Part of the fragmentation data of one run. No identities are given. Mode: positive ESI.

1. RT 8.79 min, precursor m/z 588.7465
175.132 : 100
81.031 : 93
273.188 : 63
447.300 : 41
186.126 : 38
247.831 : 34
586.447 : 30
352.812 : 26
532.252 : 26
342.232 : 24

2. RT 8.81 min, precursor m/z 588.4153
175.134 : 100
117.089 : 79
215.144 : 51
267.184 : 44
331.213 : 38
81.032 : 33
346.781 : 32
170.099 : 31
320.870 : 31
540.724 : 31

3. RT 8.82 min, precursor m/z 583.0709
175.134 : 100
215.143 : 81
186.121 : 72
117.090 : 51
302.209 : 43
530.628 : 42
263.954 : 41
87.046 : 38
346.789 : 37
81.032 : 34

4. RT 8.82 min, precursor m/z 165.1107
124.087 : 100
165.112 : 41
148.085 : 16
84.041 : 9
125.070 : 7
126.069 : 4
123.094 : 4
108.005 : 4
121.070 : 4
124.057 : 3

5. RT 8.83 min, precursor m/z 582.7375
87.044 : 100
117.085 : 92
184.879 : 88
99.080 : 81
81.031 : 76
101.100 : 68
158.962 : 65
302.211 : 58
503.315 : 58
351.221 : 54

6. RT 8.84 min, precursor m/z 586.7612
117.091 : 100
175.129 : 76
186.124 : 76
80.949 : 54
228.825 : 46
81.032 : 42
583.396 : 40
233.184 : 36
273.197 : 34
302.733 : 33

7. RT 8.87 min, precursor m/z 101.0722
101.070 : 100
83.088 : 7

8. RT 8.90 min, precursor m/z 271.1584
230.142 : 100
231.120 : 53
134.999 : 50
231.144 : 47
201.111 : 39
189.125 : 36
252.128 : 32
235.234 : 28
174.985 : 26
215.076 : 26

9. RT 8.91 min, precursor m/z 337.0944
169.030 : 100
214.191 : 46
253.144 : 46
107.971 : 39
301.283 : 38
133.084 : 36
173.001 : 36
148.087 : 34
173.070 : 34
279.113 : 34

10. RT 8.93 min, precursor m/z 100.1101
100.110 : 100
83.085 : 40
84.090 : 12

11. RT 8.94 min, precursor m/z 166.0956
166.098 : 100
124.087 : 92
84.041 : 7
107.060 : 6
125.089 : 6
148.086 : 5
125.077 : 5
83.058 : 3

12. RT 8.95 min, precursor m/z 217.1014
90.977 : 100
80.948 : 88
159.093 : 42
132.963 : 33
188.101 : 33
182.872 : 32
131.074 : 29
182.895 : 27
178.063 : 26
189.105 : 26

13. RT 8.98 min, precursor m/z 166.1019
124.086 : 100
125.072 : 13
107.061 : 12
149.085 : 5
148.084 : 5
148.050 : 4

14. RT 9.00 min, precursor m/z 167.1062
124.086 : 100
125.073 : 16
149.076 : 6
85.046 : 3
150.069 : 3

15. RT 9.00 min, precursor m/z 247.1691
124.087 : 100
206.139 : 12
165.110 : 11
247.172 : 10
80.946 : 6
125.088 : 6
137.081 : 4
145.038 : 3
149.088 : 3
206.051 : 3

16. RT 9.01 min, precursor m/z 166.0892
124.087 : 100
125.077 : 10
108.009 : 7
148.086 : 7
83.057 : 5
107.061 : 5
127.084 : 4
124.031 : 3

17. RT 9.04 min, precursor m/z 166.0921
124.087 : 100
84.044 : 11
148.087 : 10
125.081 : 8
149.068 : 4

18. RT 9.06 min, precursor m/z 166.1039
124.087 : 100
125.072 : 17
148.085 : 7
83.059 : 5
107.056 : 5
124.132 : 4
150.947 : 4
123.095 : 3

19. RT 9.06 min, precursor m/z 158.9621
90.976 : 100
76.933 : 9
135.958 : 4

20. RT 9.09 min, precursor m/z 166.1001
166.098 : 100
124.086 : 55
125.071 : 10
125.088 : 7
83.060 : 6
148.086 : 5
107.063 : 3
137.103 : 3
84.043 : 3
149.100 : 2

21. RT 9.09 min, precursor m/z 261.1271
261.130 : 100
174.054 : 13
126.024 : 8
126.101 : 8
195.974 : 8
132.058 : 7
202.121 : 7
219.124 : 7
163.100 : 6

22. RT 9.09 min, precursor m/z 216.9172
80.948 : 100
90.976 : 38
82.945 : 26
160.079 : 25
148.010 : 23
162.069 : 22
159.083 : 20
146.090 : 19
123.065 : 18
199.075 : 18

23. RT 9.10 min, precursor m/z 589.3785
587.550 : 100
589.385 : 22
184.888 : 5
494.906 : 3
216.926 : 3

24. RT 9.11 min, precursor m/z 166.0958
166.097 : 100
124.087 : 91
125.087 : 5
125.074 : 4
148.084 : 3

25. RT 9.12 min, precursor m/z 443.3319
443.335 : 100
184.891 : 19
399.227 : 17
441.335 : 17
259.015 : 14
315.233 : 12
185.891 : 11
147.014 : 9
263.155 : 9
401.005 : 9

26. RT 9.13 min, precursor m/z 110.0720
110.070 : 100
108.514 : 18
99.510 : 14
106.515 : 11

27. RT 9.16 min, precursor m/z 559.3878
559.381 : 100
87.042 : 31
158.965 : 24
226.952 : 21
557.414 : 16
457.277 : 14
391.177 : 13
284.814 : 11
215.029 : 11
283.261 : 11

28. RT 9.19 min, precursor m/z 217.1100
90.974 : 100
80.946 : 87
122.069 : 44
148.007 : 42
82.943 : 35
159.028 : 32
190.085 : 31
132.084 : 30
200.161 : 28
146.099 : 25

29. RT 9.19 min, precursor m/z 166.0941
166.097 : 100
124.086 : 82
125.084 : 8
148.087 : 7
84.043 : 7
83.060 : 5
125.067 : 3
107.060 : 3
123.092 : 3
80.948 : 3

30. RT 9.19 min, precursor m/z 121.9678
121.967 : 100
99.889 : 9
107.060 : 7

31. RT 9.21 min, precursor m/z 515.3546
515.355 : 100
513.359 : 11
512.505 : 11
372.977 : 9
184.887 : 9
255.067 : 9
216.928 : 8
106.951 : 7
113.060 : 7
284.815 : 7

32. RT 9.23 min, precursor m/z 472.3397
472.340 : 100
158.962 : 95
197.078 : 70
139.072 : 63
430.986 : 52
170.032 : 51
233.992 : 46
89.993 : 44
470.398 : 41
281.138 : 40

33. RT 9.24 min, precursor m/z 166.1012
124.086 : 100
148.087 : 11
125.074 : 10
107.058 : 7
83.060 : 5
126.063 : 5
124.055 : 3
147.094 : 3

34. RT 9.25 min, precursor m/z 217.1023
217.103 : 100
80.948 : 17
90.977 : 6
148.931 : 5
135.052 : 5
175.128 : 5
174.107 : 5
177.112 : 4
201.086 : 4
215.124 : 4

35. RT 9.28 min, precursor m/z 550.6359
550.631 : 100
81.031 : 11
226.948 : 8
325.135 : 8
547.352 : 7
243.945 : 7
534.298 : 6
125.031 : 5
175.034 : 5
268.306 : 5

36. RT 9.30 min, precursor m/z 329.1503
90.977 : 100
124.089 : 63
283.152 : 63
207.049 : 57
99.103 : 49
158.967 : 46
95.050 : 45
152.965 : 39
327.169 : 38
226.107 : 37

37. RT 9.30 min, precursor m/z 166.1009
166.098 : 100
124.086 : 45
148.088 : 7
125.082 : 6
107.061 : 4
151.094 : 2
149.083 : 2
99.044 : 2
150.084 : 1

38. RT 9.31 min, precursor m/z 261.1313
261.132 : 100
90.976 : 18
187.101 : 6
195.024 : 6
214.058 : 6
161.051 : 5
165.132 : 5
175.058 : 4
234.045 : 4

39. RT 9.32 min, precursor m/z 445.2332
443.329 : 100
263.958 : 22
90.977 : 21
443.262 : 21
226.952 : 16
331.940 : 13
241.044 : 12
400.060 : 11
236.035 : 11
399.233 : 10

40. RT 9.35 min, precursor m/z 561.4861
559.380 : 100
561.492 : 68
559.524 : 65
226.950 : 39
559.324 : 30
310.311 : 24
90.975 : 14
81.031 : 14
263.958 : 13
158.970 : 12

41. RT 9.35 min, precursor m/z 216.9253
80.948 : 100
90.976 : 20
215.098 : 10
132.081 : 10
186.075 : 7
201.099 : 7
118.064 : 7
148.979 : 7
215.124 : 7

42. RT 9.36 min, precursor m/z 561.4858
559.380 : 100
561.479 : 68
559.513 : 54
226.948 : 31
158.965 : 12
558.495 : 9
191.016 : 9
195.970 : 9
190.019 : 8
559.466 : 8

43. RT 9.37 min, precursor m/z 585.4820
582.371 : 100
585.483 : 91
583.870 : 35
583.396 : 28
582.879 : 22
422.266 : 19
90.976 : 18
440.946 : 15
147.002 : 13
155.067 : 13

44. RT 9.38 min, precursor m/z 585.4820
585.489 : 100
582.369 : 70
582.876 : 58
195.969 : 41
583.382 : 31
235.965 : 25
583.887 : 22
90.975 : 19
99.079 : 18
216.173 : 15

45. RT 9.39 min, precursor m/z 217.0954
90.977 : 100
80.946 : 42
210.123 : 36
148.011 : 33
176.116 : 24
157.062 : 19
173.986 : 18
160.084 : 17
177.082 : 17
199.028 : 15

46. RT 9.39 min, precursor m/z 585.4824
585.489 : 100
582.356 : 46
582.897 : 25
582.857 : 19
195.971 : 17
226.948 : 17
583.383 : 15
184.883 : 14
325.312 : 14
321.910 : 12

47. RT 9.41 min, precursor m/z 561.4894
559.382 : 100
561.491 : 62
559.518 : 55
90.976 : 18
80.948 : 16
310.308 : 16
226.948 : 15
158.958 : 13
559.867 : 13
307.184 : 11

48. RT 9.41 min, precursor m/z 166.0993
166.097 : 100
124.087 : 91
125.086 : 10
148.087 : 8
84.042 : 7
107.058 : 4
81.044 : 3

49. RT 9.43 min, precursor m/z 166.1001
166.097 : 100
124.086 : 96
125.092 : 8
125.071 : 6
148.088 : 5
107.059 : 4
83.058 : 4

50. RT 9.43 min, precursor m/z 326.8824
90.977 : 100
158.963 : 63
255.124 : 12
190.901 : 10
162.014 : 9
229.132 : 9
132.986 : 8
225.879 : 8
104.009 : 6
188.905 : 6

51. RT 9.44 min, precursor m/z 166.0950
166.098 : 100
124.087 : 61
125.084 : 5
148.083 : 4
83.062 : 3
81.043 : 2

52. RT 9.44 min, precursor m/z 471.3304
471.332 : 100
190.904 : 18
469.242 : 18
469.378 : 10
305.102 : 10
191.014 : 10
184.886 : 9
226.952 : 8
337.108 : 8
400.187 : 8

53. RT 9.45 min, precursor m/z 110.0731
110.072 : 100
88.008 : 14
106.005 : 8

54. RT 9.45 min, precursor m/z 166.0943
124.087 : 100
166.097 : 97
125.070 : 23
148.090 : 7
84.045 : 5
83.061 : 5
81.044 : 4
82.027 : 3

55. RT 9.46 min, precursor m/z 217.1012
217.104 : 100
90.976 : 12
134.003 : 6
175.109 : 5
82.942 : 4
175.089 : 4
80.946 : 4
105.004 : 4
148.009 : 3
174.099 : 3

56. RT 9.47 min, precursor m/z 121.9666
121.965 : 100
95.063 : 8
108.945 : 7

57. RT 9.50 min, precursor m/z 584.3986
582.374 : 100
582.870 : 90
263.961 : 64
195.970 : 38
581.286 : 37
399.933 : 34
264.181 : 32
226.960 : 31
158.968 : 30
405.084 : 29

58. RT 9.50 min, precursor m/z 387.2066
385.256 : 100
385.180 : 44
385.309 : 42
341.189 : 33
169.033 : 33
184.890 : 32
338.382 : 28
342.810 : 25
177.018 : 23
216.921 : 21

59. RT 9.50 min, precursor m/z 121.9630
122.096 : 100
121.967 : 87
122.071 : 15
122.054 : 9

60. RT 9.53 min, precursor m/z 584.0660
584.061 : 100
582.372 : 54
226.952 : 23
399.930 : 22
81.031 : 21
494.897 : 21
206.144 : 19
331.939 : 15
195.970 : 14
264.188 : 12

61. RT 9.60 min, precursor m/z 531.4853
531.487 : 100
226.951 : 23
90.980 : 5
263.953 : 3
158.965 : 3
298.970 : 3
235.964 : 3
529.369 : 2
190.019 : 2
454.949 : 2

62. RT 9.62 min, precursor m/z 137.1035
137.106 : 100
137.068 : 18
136.068 : 17
136.115 : 14
136.023 : 5

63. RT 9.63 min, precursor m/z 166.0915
124.086 : 100
125.080 : 11
83.058 : 5
84.043 : 5
148.091 : 4
82.027 : 4
126.089 : 3
149.100 : 3

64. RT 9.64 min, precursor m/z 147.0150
123.963 : 100
133.958 : 11
121.077 : 4
132.957 : 4
104.046 : 4
121.962 : 4
80.945 : 4
133.051 : 4

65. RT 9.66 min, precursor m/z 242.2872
242.285 : 100
201.108 : 8
184.889 : 7
87.974 : 5
107.967 : 5
148.084 : 4
190.131 : 4
126.027 : 4

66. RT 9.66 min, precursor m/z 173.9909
89.074 : 100
115.094 : 55
173.993 : 48

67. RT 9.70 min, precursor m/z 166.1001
124.086 : 100
166.098 : 91
125.084 : 8
125.071 : 7
148.078 : 4
83.062 : 4
148.092 : 4
149.078 : 4

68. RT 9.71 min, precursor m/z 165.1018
124.087 : 100
148.086 : 23
125.071 : 15
83.061 : 11
149.082 : 8
107.058 : 6
110.062 : 6
84.082 : 5
81.047 : 4
141.067 : 4

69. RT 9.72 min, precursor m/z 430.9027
226.950 : 100
429.283 : 46
90.974 : 28
428.303 : 19
429.327 : 15
428.251 : 10
295.101 : 9
179.066 : 8
227.957 : 8
264.046 : 8

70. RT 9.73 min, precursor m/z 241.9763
161.111 : 100
184.893 : 100
87.973 : 97
175.018 : 97
90.977 : 87
107.967 : 70
195.972 : 70
213.988 : 70
216.127 : 63
151.972 : 53

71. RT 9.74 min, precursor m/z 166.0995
166.098 : 100
124.087 : 80
125.086 : 12
148.087 : 7
107.059 : 4

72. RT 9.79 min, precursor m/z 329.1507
90.977 : 100
149.059 : 56
207.126 : 49
327.180 : 45
87.975 : 44
204.858 : 39
207.065 : 35
260.018 : 35
158.960 : 34
240.973 : 33

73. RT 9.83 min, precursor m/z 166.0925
124.086 : 100
125.079 : 13
148.087 : 9
107.058 : 5
83.057 : 4

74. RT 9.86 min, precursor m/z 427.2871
226.952 : 100
90.977 : 44
425.290 : 31
222.080 : 25
291.158 : 25
181.082 : 24
407.318 : 21
381.280 : 21
425.215 : 21
231.023 : 19

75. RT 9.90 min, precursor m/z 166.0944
166.098 : 100
124.086 : 75
125.083 : 11
148.085 : 7
107.060 : 4
82.024 : 4
84.042 : 4
99.055 : 2

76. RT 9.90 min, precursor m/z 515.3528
515.354 : 100
331.944 : 11
331.914 : 7
399.923 : 7
226.946 : 7
158.964 : 6
213.980 : 6
295.111 : 5
283.259 : 5
152.954 : 5

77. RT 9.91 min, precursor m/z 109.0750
109.075 : 100
93.054 : 10

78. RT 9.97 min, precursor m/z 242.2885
125.979 : 100
85.101 : 85
195.960 : 85
107.965 : 82
213.980 : 82
90.976 : 77
201.096 : 77
202.069 : 77
159.084 : 74
123.092 : 64

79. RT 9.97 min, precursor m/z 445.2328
443.335 : 100
443.297 : 57
332.939 : 42
399.237 : 34
140.072 : 23
233.026 : 21
401.118 : 20
429.424 : 20
169.084 : 20
190.966 : 19

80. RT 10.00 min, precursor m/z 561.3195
561.327 : 100
559.380 : 95
559.519 : 91
515.314 : 14
226.952 : 10
559.463 : 10
205.054 : 9
483.175 : 7
529.989 : 7
249.975 : 6

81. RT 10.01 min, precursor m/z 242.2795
107.967 : 100
199.114 : 56
213.060 : 56
173.112 : 47
158.953 : 36
195.972 : 34
214.983 : 31
225.137 : 29
213.121 : 26

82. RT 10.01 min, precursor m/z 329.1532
329.154 : 100
158.963 : 20
90.977 : 17
190.971 : 10
149.059 : 9
207.120 : 8
190.825 : 7
87.977 : 7
125.081 : 6
283.168 : 6

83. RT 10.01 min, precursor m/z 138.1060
138.102 : 100
122.094 : 7
98.093 : 5
120.056 : 4

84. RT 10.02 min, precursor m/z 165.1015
124.087 : 100
125.070 : 20
107.060 : 6
81.043 : 6
109.048 : 5
80.051 : 4
148.083 : 4
84.045 : 4
83.061 : 3

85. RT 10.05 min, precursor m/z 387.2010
387.196 : 100
385.254 : 46
341.197 : 23
385.211 : 14
385.181 : 14
385.288 : 11
169.032 : 10
158.964 : 9
311.152 : 8
263.129 : 8

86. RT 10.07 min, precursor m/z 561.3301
559.518 : 100
559.385 : 92
423.090 : 8
267.285 : 8
559.461 : 8
377.167 : 8
295.899 : 7
101.072 : 7
212.236 : 7
226.953 : 7

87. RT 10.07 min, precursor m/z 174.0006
173.077 : 100
174.083 : 16
173.989 : 15
173.101 : 14
174.099 : 12
173.970 : 7

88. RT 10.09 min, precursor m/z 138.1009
138.101 : 100
96.075 : 8
123.076 : 6
81.070 : 6

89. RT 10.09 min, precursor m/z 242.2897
195.973 : 100
148.115 : 46
127.014 : 32
175.960 : 29
90.978 : 28
180.087 : 28
184.075 : 27
213.981 : 25
214.142 : 24
87.976 : 22

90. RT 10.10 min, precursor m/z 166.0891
124.086 : 100
125.081 : 20
84.044 : 9
149.072 : 8
148.085 : 6
107.061 : 4
111.054 : 3
148.112 : 3

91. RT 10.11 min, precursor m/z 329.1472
191.009 : 100
165.112 : 82
283.158 : 71
90.976 : 66
207.121 : 55
225.106 : 55
255.115 : 53
327.145 : 53
327.223 : 44
165.056 : 40

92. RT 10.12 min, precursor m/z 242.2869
242.285 : 100
181.132 : 13
107.968 : 9
187.092 : 8
189.084 : 8
99.115 : 7
90.976 : 6
142.158 : 6
225.099 : 6
144.083 : 6

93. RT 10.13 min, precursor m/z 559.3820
559.382 : 100
557.377 : 20
87.046 : 12
398.297 : 12
557.284 : 12
457.270 : 9
556.360 : 9
557.247 : 8
536.867 : 8
478.715 : 8

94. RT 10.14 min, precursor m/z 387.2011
387.198 : 100
385.258 : 39
385.175 : 17
385.200 : 16
341.198 : 13
169.036 : 8
183.047 : 8
150.976 : 7
152.958 : 7
90.980 : 7

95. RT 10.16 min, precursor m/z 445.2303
443.337 : 100
443.232 : 18
331.942 : 12
399.231 : 11
172.006 : 10
104.007 : 9
205.958 : 9
230.106 : 9
184.889 : 9
249.107 : 8

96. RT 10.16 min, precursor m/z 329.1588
329.159 : 100
90.975 : 17
207.126 : 15
137.058 : 9
158.961 : 9
183.064 : 7
283.163 : 7
105.000 : 6
165.113 : 6
181.078 : 6

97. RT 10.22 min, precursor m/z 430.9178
226.953 : 100
158.964 : 52
90.976 : 52
429.273 : 28
429.313 : 18
429.235 : 16
226.911 : 15
428.307 : 14
226.253 : 12
227.955 : 10

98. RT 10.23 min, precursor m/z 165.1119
124.087 : 100
165.112 : 57
125.087 : 18
148.081 : 8
123.089 : 8
84.070 : 7
136.113 : 6
83.059 : 5
81.038 : 5
121.971 : 4

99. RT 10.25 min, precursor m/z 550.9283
275.136 : 100
343.166 : 96
547.395 : 81
548.404 : 81
163.115 : 77
223.960 : 77
197.083 : 71
162.982 : 69
140.066 : 65
298.348 : 65

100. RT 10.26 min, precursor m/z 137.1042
137.106 : 100
122.082 : 9
97.068 : 5
123.067 : 5

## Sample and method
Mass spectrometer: impact
Run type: blank
Method: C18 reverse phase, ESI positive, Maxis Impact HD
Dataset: Malawi Legume Study
